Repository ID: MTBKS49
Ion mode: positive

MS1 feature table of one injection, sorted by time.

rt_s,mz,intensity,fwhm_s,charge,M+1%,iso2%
906,717.418,7.3e1,4,-,-,-
906,1005.548,5.4e1,2,-,-,-
906,885.989,5.3e1,13,-,-,-
906,475.317,5.1e1,8,-,-,-
906,559.393,5.1e1,6,-,-,-
906,900.521,4.7e1,3,-,-,-
906,758.562,3.9e1,5,-,-,-
907,691.447,1.4e2,17,-,-,-
907,984.593,9.9e1,9,1,64,-
907,724.435,9.5e1,5,-,-,-
907,586.441,9.3e1,8,-,-,-
907,791.950,8.3e1,6,-,-,-
907,499.335,6.6e1,8,-,-,-
907,935.566,6.5e1,14,1,61,-
907,737.493,6.2e1,7,-,-,-
907,895.492,5.6e1,7,-,-,-
907,981.526,5.0e1,3,-,-,-
907,1006.535,3.9e1,5,-,-,-
907,970.613,1.5e2,12,1,67,-
907,990.560,9.9e1,11,-,-,-
907,806.520,9.1e1,4,-,-,-
907,633.419,8.4e1,9,-,-,-
907,649.408,8.0e1,14,-,-,-
907,877.526,7.7e1,4,1,88,-
907,660.239,6.5e1,3,-,-,-
907,618.428,6.3e1,5,-,-,-
907,853.452,5.9e1,3,-,-,-
907,888.486,5.2e1,4,-,-,-
907,960.546,4.8e1,3,-,-,-
908,673.433,1.4e2,22,1,52,-
908,115.965,1.3e2,35,-,-,-
908,709.462,1.2e2,4,-,-,-
908,539.370,1.1e2,5,1,46,-
908,710.468,9.6e1,8,-,-,-
908,496.244,9.4e1,7,2,59,-
908,869.423,9.3e1,7,-,-,-
908,871.405,9.1e1,5,-,-,-
908,820.441,8.8e1,3,-,-,-
908,477.315,8.4e1,6,-,-,-
908,138.980,7.0e1,42,-,-,-
908,886.994,6.5e1,8,-,-,-
908,674.431,6.3e1,9,-,-,-
908,497.242,6.2e1,6,-,-,-
908,117.961,5.3e1,38,-,-,-
908,690.408,4.9e1,4,-,-,-
908,881.451,4.4e1,3,-,-,-
908,655.428,3.6e1,5,-,-,-
908,754.471,1.2e2,7,-,-,-
908,402.200,1.2e2,6,2,48,-
908,729.465,1.1e2,3,-,-,-
908,869.409,1.0e2,6,-,-,-
908,949.518,6.0e1,6,-,-,-
908,909.493,6.0e1,5,-,-,-
908,792.951,5.6e1,4,-,-,-
908,139.987,3.9e1,17,-,-,-
909,760.443,1.4e2,6,-,-,-
909,679.368,1.2e2,6,1,37,-
909,557.387,9.0e1,7,-,-,-
909,692.448,8.8e1,15,-,-,-
909,748.486,8.4e1,4,-,-,-
909,865.436,7.4e1,5,-,-,-
909,595.460,6.5e1,11,-,-,-
909,858.437,6.0e1,4,-,-,-
909,979.546,5.2e1,6,-,-,-
909,705.397,1.1e2,7,-,-,-
909,805.486,9.5e1,8,-,-,-
909,643.448,7.7e1,9,-,-,-
909,149.024,7.2e1,73,-,-,-
909,636.429,6.8e1,3,-,-,-
909,184.986,4.9e1,18,-,-,-
909,644.466,4.7e1,7,-,-,-
910,705.413,7.1e1,8,-,-,-
910,828.532,6.6e1,7,-,-,-
910,665.402,5.8e1,4,-,-,-
910,739.381,5.5e1,5,-,-,-
910,184.984,5.3e1,5,-,-,-
910,855.539,5.1e1,7,-,-,-
910,545.387,4.3e1,8,-,-,-
910,650.422,4.1e1,4,-,-,-
910,282.218,3.6e1,8,-,-,-
910,852.574,1.3e2,8,1,46,-
910,688.303,7.9e1,4,-,-,-
910,182.962,7.2e1,30,-,-,-
910,972.611,4.3e1,6,-,-,-
911,838.553,1.1e2,8,-,-,-
911,868.576,6.7e1,7,-,-,-
911,741.435,5.2e1,4,-,-,-
911,839.571,4.5e1,4,-,-,-
911,712.452,6.1e1,6,-,-,-
911,736.480,5.7e1,6,-,-,-
911,948.511,5.3e1,6,-,-,-
911,533.373,4.8e1,10,-,-,-
911,140.993,4.2e1,5,-,-,-
911,432.223,4.1e1,7,-,-,-
911,981.539,3.7e1,4,-,-,-
912,703.290,6.9e1,6,-,-,-
912,768.534,1.4e2,4,-,-,-
912,685.291,9.4e1,5,-,-,-
912,243.884,6.8e1,27,-,-,-
912,688.292,6.3e1,5,-,-,-
